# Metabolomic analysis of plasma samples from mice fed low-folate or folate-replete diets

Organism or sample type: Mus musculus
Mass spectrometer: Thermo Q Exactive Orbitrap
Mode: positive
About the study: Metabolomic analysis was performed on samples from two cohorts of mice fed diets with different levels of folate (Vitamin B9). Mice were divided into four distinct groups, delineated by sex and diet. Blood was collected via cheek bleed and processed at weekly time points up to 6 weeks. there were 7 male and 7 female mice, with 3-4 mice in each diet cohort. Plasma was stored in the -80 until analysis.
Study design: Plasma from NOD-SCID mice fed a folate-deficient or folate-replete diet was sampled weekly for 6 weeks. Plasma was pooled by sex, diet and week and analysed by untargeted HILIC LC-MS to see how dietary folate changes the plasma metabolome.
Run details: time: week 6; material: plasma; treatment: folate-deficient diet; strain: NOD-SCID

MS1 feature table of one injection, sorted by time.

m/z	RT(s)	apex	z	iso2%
870.703	426	8.9e5	-	-
870.560	426	6.7e5	-	-
84.081	426	5.8e5	-	-
870.989	426	5.6e5	-	-
981.050	426	3.4e5	-	-
186.124	426	3.3e5	-	-
835.217	426	2.4e5	-	-
184.108	426	2.4e5	-	-
396.168	426	1.7e5	-	-
804.550	426	1.2e5	-	-
222.097	426	1.2e5	-	-
870.847	427	5.9e5	-	-
257.186	427	2.2e5	-	-
871.419	427	2.2e5	-	-
790.620	427	1.6e5	-	-
202.065	427	1.4e5	-	-
927.129	428	7.4e5	-	-
178.107	428	6.3e5	-	-
871.133	428	5.2e5	-	-
170.096	428	4.8e5	-	-
870.271	428	1.5e5	-	-
172.097	428	1.3e5	-	-
86.951	428	1.1e5	-	-
90.066	428	1.1e5	-	-
194.048	428	1.0e5	-	-
84.620	428	9.0e4	-	-
729.368	429	6.2e5	2	-
317.111	429	4.1e5	-	-
980.907	429	3.1e5	-	-
299.100	429	1.3e5	-	-
87.175	429	9.5e4	-	-
118.091	431	1.2e6	1	56
118.120	431	6.0e5	-	-
159.113	431	4.8e5	-	-
257.074	431	4.7e5	-	-
262.091	431	4.3e5	-	-
96.081	431	4.1e5	-	-
356.218	431	2.7e5	-	-
80.049	431	2.7e5	-	-
768.907	431	2.3e5	-	-
84.396	431	2.0e5	-	-
421.200	431	1.9e5	-	-
800.614	431	1.7e5	-	-
422.184	431	1.6e5	-	-
165.088	431	1.5e5	-	-
137.108	431	1.2e5	-	-
352.171	431	1.1e5	-	-
126.066	431	9.9e4	-	-
283.126	432	7.0e5	-	-
500.297	432	5.0e5	1	-
836.608	432	3.3e5	-	-
275.039	432	2.5e5	-	-
910.933	432	2.3e5	-	-
84.508	432	2.2e5	-	-
234.012	432	2.1e5	-	-
73.078	432	2.1e5	-	-
362.138	432	1.9e5	-	-
244.118	432	1.9e5	-	-
910.682	432	1.9e5	-	-
87.511	432	1.6e5	-	-
410.184	432	1.1e5	-	-
420.332	432	9.8e4	-	-
733.255	433	1.3e6	1	-
162.050	433	6.6e5	-	-
273.041	433	5.5e5	-	-
873.707	433	5.3e5	-	-
232.014	433	3.4e5	-	-
981.481	433	3.3e5	-	-
374.213	433	3.0e5	-	-
221.035	433	3.0e5	-	-
273.048	433	2.4e5	-	-
212.109	433	2.2e5	-	-
301.111	433	2.1e5	-	-
814.685	433	2.0e5	-	-
980.763	433	2.0e5	-	-
985.871	433	2.0e5	1	-
739.268	433	1.7e5	-	-
373.138	433	1.7e5	-	-
988.623	433	1.6e5	-	-
133.086	433	1.5e5	-	-
270.148	433	1.3e5	-	-
927.240	434	1.2e6	-	-
835.017	434	5.6e5	-	-
834.416	434	4.9e5	-	-
171.090	434	2.6e5	-	-
835.317	434	2.4e5	-	-
877.107	435	7.9e5	-	-
876.995	435	7.7e5	-	-
118.053	435	4.5e5	-	-
123.097	435	3.9e5	-	-
879.000	435	2.3e5	-	-
76.088	435	2.1e5	-	-
109.076	435	1.8e5	-	-
72.065	435	1.7e5	-	-
72.097	435	1.6e5	-	-
524.216	435	1.4e5	-	-
136.108	435	1.4e5	-	-
118.077	435	1.3e5	-	-
245.149	435	1.2e5	-	-
873.136	436	1.3e6	-	-
927.463	436	9.8e5	-	-
227.139	436	8.6e5	-	-
187.108	436	4.7e5	-	-
927.017	436	4.5e5	3	-
764.119	436	3.6e5	-	-
614.180	436	3.4e5	1	-
735.260	436	1.9e5	-	-
207.019	436	1.8e5	-	-
212.078	436	1.4e5	-	-
731.605	436	1.3e5	-	-
774.597	436	1.2e5	-	-
811.666	436	1.2e5	-	-
834.817	438	6.3e5	-	-
834.516	438	5.7e5	-	-
879.221	438	2.6e5	-	-
789.296	438	2.4e5	-	-
135.061	438	2.0e5	-	-
186.160	438	2.0e5	-	-
304.175	438	2.0e5	-	-
249.127	438	1.9e5	-	-
171.138	438	1.8e5	-	-
322.055	438	1.7e5	-	-
135.144	438	1.6e5	-	-
876.551	439	8.0e5	3	-
927.574	439	6.7e5	-	-
152.057	439	6.0e5	-	-
834.918	439	4.5e5	-	-
877.330	439	3.5e5	-	-
872.705	439	3.2e5	-	-
758.832	439	2.8e5	-	-
927.907	439	2.6e5	-	-
981.050	439	2.1e5	-	-
872.992	440	1.3e6	-	-
872.849	440	9.0e5	1	-
878.887	440	4.6e5	-	-
986.368	440	4.3e5	-	-
284.099	440	3.9e5	-	-
986.494	440	3.5e5	-	-
175.071	440	3.1e5	-	-
197.053	440	1.6e5	-	-
585.794	440	1.1e5	-	-
127.050	441	2.0e5	-	-
116.065	442	1.2e6	-	-
121.081	442	8.5e5	-	-
927.797	442	3.9e5	-	-
763.868	442	3.2e5	-	-
789.196	442	2.8e5	-	-
158.045	442	2.4e5	-	-
91.075	442	2.3e5	-	-
988.248	442	2.1e5	-	-
247.129	442	1.9e5	-	-
834.716	444	7.8e5	-	-
763.993	444	4.2e5	2	-
306.081	444	3.8e5	-	-
252.048	444	1.9e5	-	-
149.060	444	1.1e5	-	-
878.553	445	6.3e5	-	-
876.437	445	4.0e5	-	-
971.030	445	3.5e5	-	-
249.185	445	1.7e5	-	-
910.683	445	1.7e5	-	-
873.566	446	7.4e5	-	-
116.079	446	5.5e5	-	-
116.062	446	4.2e5	-	-
116.084	446	4.1e5	-	-
986.745	446	3.1e5	-	-
155.010	446	2.8e5	-	-
297.080	446	2.6e5	-	-
215.035	446	2.3e5	-	-
122.048	446	1.7e5	-	-
198.974	446	1.6e5	-	-
99.055	446	1.1e5	-	-
732.242	447	1.2e6	-	-
160.035	447	1.2e6	-	-
877.219	447	8.4e5	-	-
927.685	447	4.2e5	-	-
789.397	447	4.2e5	-	-
737.253	447	4.0e5	-	-
197.129	447	3.8e5	-	-
231.134	447	3.4e5	-	-
963.691	447	2.8e5	-	-
189.148	447	1.9e5	-	-
140.118	447	1.6e5	-	-
120.102	447	1.5e5	-	-
138.053	448	1.1e6	-	-
219.019	448	1.0e6	-	-
194.048	448	4.4e5	-	-
498.281	448	3.9e5	-	-
121.087	448	3.8e5	-	-
966.804	448	3.0e5	-	-
729.243	448	2.7e5	-	-
371.122	448	2.6e5	-	-
333.172	448	2.1e5	-	-
154.027	448	2.0e5	-	-
128.071	448	1.9e5	-	-
133.086	448	1.9e5	-	-
137.108	448	1.3e5	-	-
71.073	448	1.2e5	-	-
157.097	449	7.9e5	-	-
221.017	449	5.1e5	-	-
74.072	449	2.1e5	-	-
969.693	449	2.1e5	-	-
178.123	449	2.0e5	-	-
166.048	449	1.7e5	-	-
434.038	449	1.5e5	-	-
116.039	451	1.3e6	-	-
878.775	451	7.4e5	-	-
116.077	451	6.2e5	-	-
217.118	451	5.6e5	-	-
368.166	451	4.6e5	-	-
986.244	451	4.3e5	-	-
241.155	451	4.3e5	-	-
966.583	451	3.7e5	-	-
160.097	451	3.3e5	-	-
142.086	451	2.8e5	-	-
144.102	451	2.4e5	-	-
416.028	451	1.9e5	-	-
876.773	452	1.0e6	-	-
967.135	452	3.1e5	-	-
290.269	452	1.8e5	-	-
143.082	452	1.3e5	-	-
970.142	453	1.3e6	-	-
205.003	453	1.9e5	-	-
116.080	454	3.4e5	-	-
962.023	454	2.9e5	-	-
98.060	454	1.3e5	-	-
217.155	455	7.1e5	-	-
876.661	455	7.1e5	-	-
211.105	455	6.5e5	-	-
966.914	455	4.7e5	-	-
116.064	455	4.6e5	-	-
168.138	455	1.7e5	-	-
871.625	457	7.1e5	2	-
872.225	457	4.9e5	-	-
126.091	457	3.3e5	-	-
981.479	457	3.1e5	-	-
135.143	457	2.1e5	-	-
227.079	457	1.8e5	-	-
324.845	457	1.5e5	-	-
871.826	458	8.9e5	-	-
878.664	458	4.6e5	-	-
708.277	458	4.3e5	-	-
182.071	458	3.8e5	-	-
453.234	458	3.5e5	-	-
84.081	458	2.2e5	-	-
772.582	458	2.0e5	-	-
163.133	458	1.9e5	-	-
107.608	458	1.8e5	-	-
969.363	459	6.4e5	-	-
878.552	459	4.6e5	-	-
113.035	459	4.0e5	-	-
835.117	459	2.0e5	-	-
87.399	459	2.0e5	-	-
95.024	459	1.9e5	-	-
107.620	459	1.8e5	-	-
968.140	460	1.1e6	-	-
871.925	460	9.2e5	-	-
969.251	460	8.0e5	-	-
184.085	460	4.3e5	-	-
871.527	460	4.1e5	-	-
135.107	460	3.6e5	-	-
175.058	460	3.1e5	-	-
135.060	460	2.1e5	-	-
226.045	461	1.3e6	-	-
182.075	461	6.0e5	-	-
236.073	461	5.4e5	-	-
780.550	461	5.2e5	-	-
972.478	461	3.3e5	-	-
123.040	461	2.5e5	-	-
878.997	461	2.5e5	-	-
871.426	461	2.0e5	-	-
807.275	461	2.0e5	-	-
118.065	462	1.1e6	-	-
797.249	462	8.9e5	1	-
121.065	462	8.2e5	-	-
91.054	462	6.9e5	-	-
137.060	462	5.4e5	-	-
173.081	462	4.9e5	-	-
289.139	462	4.7e5	-	-
971.141	462	4.7e5	-	-
95.049	462	4.5e5	-	-
183.078	462	4.1e5	-	-
826.322	462	2.8e5	-	-
813.682	462	1.9e5	-	-
219.134	464	1.2e6	-	-
875.431	464	5.6e5	-	-
743.791	464	5.1e5	-	-
144.096	464	5.0e5	-	-
260.059	464	2.5e5	-	-
109.101	464	1.9e5	-	-
429.100	464	1.5e5	-	-
204.063	465	8.6e5	-	-
971.361	465	3.2e5	-	-
223.108	465	2.7e5	-	-
124.039	465	1.9e5	-	-
971.029	466	6.3e5	-	-
126.103	466	6.2e5	-	-
782.833	466	5.3e5	-	-
874.574	466	4.4e5	-	-
708.469	466	3.9e5	-	-
141.066	466	3.1e5	-	-
972.697	466	2.8e5	-	-
437.133	466	2.2e5	-	-
164.071	466	2.0e5	-	-
107.049	466	1.8e5	-	-
115.050	467	6.9e5	-	-
212.082	467	2.8e5	-	-
129.092	467	2.5e5	-	-
875.132	468	8.7e5	-	-
875.331	468	8.5e5	-	-
794.117	468	6.3e5	-	-
324.846	468	1.9e5	-	-
969.139	469	1.2e6	-	-
873.730	469	1.1e6	-	-
871.726	469	5.2e5	-	-
135.096	469	3.1e5	-	-
794.574	469	2.5e5	-	-
257.149	469	2.1e5	-	-
168.138	469	1.9e5	-	-
676.312	471	9.2e5	-	-
676.037	471	8.6e5	-	-
708.564	471	4.8e5	-	-
313.175	471	1.9e5	-	-
929.425	472	5.0e5	-	-
794.391	472	3.6e5	-	-
875.530	473	6.7e5	-	-
874.031	473	6.2e5	-	-
875.630	473	6.1e5	-	-
708.134	473	4.7e5	-	-
972.588	473	3.0e5	3	-
162.100	473	2.9e5	-	-
873.228	474	9.4e5	-	-
782.887	474	7.8e5	-	-
212.087	474	6.3e5	-	-
161.092	474	4.8e5	-	-
144.066	474	3.7e5	-	-
90.055	474	3.6e5	-	-
135.107	474	3.0e5	-	-
155.043	474	2.3e5	-	-
743.490	475	8.9e5	-	-
826.378	475	6.9e5	-	-
291.118	475	6.8e5	-	-
743.891	475	6.0e5	-	-
133.061	475	5.7e5	-	-
929.238	475	3.6e5	-	-
876.551	475	2.4e5	-	-
743.640	477	1.2e6	-	-
445.164	477	4.5e5	-	-
646.688	477	3.1e5	-	-
734.644	477	2.8e5	-	-
163.110	478	1.1e6	-	-
708.420	478	8.3e5	-	-
128.954	478	3.2e5	-	-
794.208	478	3.1e5	-	-
970.919	479	1.0e6	-	-
706.749	479	5.0e5	-	-
875.032	479	4.8e5	-	-
794.025	479	3.7e5	-	-
676.174	480	9.9e5	-	-
875.231	480	8.7e5	-	-
675.992	480	7.7e5	-	-
743.841	480	6.5e5	-	-
706.795	480	4.2e5	-	-
929.488	480	3.3e5	-	-
793.934	480	3.2e5	-	-
743.691	481	1.2e6	-	-
708.515	481	6.9e5	-	-
782.727	481	5.7e5	-	-
872.989	481	3.9e5	-	-
218.114	481	2.3e5	-	-
266.111	483	1.2e6	-	-
708.372	483	8.4e5	-	-
212.105	483	5.0e5	-	-
301.083	483	4.4e5	-	-
929.299	483	4.1e5	-	-
134.081	483	3.9e5	-	-
675.944	483	3.8e5	-	-
144.102	483	3.8e5	-	-
215.139	483	3.3e5	-	-
150.058	483	3.1e5	-	-
135.107	483	3.1e5	-	-
157.084	483	3.0e5	-	-
647.037	483	2.6e5	-	-
282.085	483	1.9e5	-	-
782.780	484	1.2e6	-	-
874.633	484	8.0e5	-	-
315.082	484	7.2e5	-	-
742.138	484	5.2e5	-	-
824.539	484	4.3e5	-	-
871.926	484	4.3e5	-	-
874.575	484	4.0e5	-	-
362.138	484	3.9e5	-	-
744.040	484	3.9e5	-	-
825.991	484	3.6e5	3	-
290.160	484	2.7e5	-	-
365.207	484	2.5e5	-	-
212.109	484	2.3e5	-	-
676.082	485	1.1e6	-	-
676.265	485	1.0e6	-	-
646.776	485	6.5e5	-	-
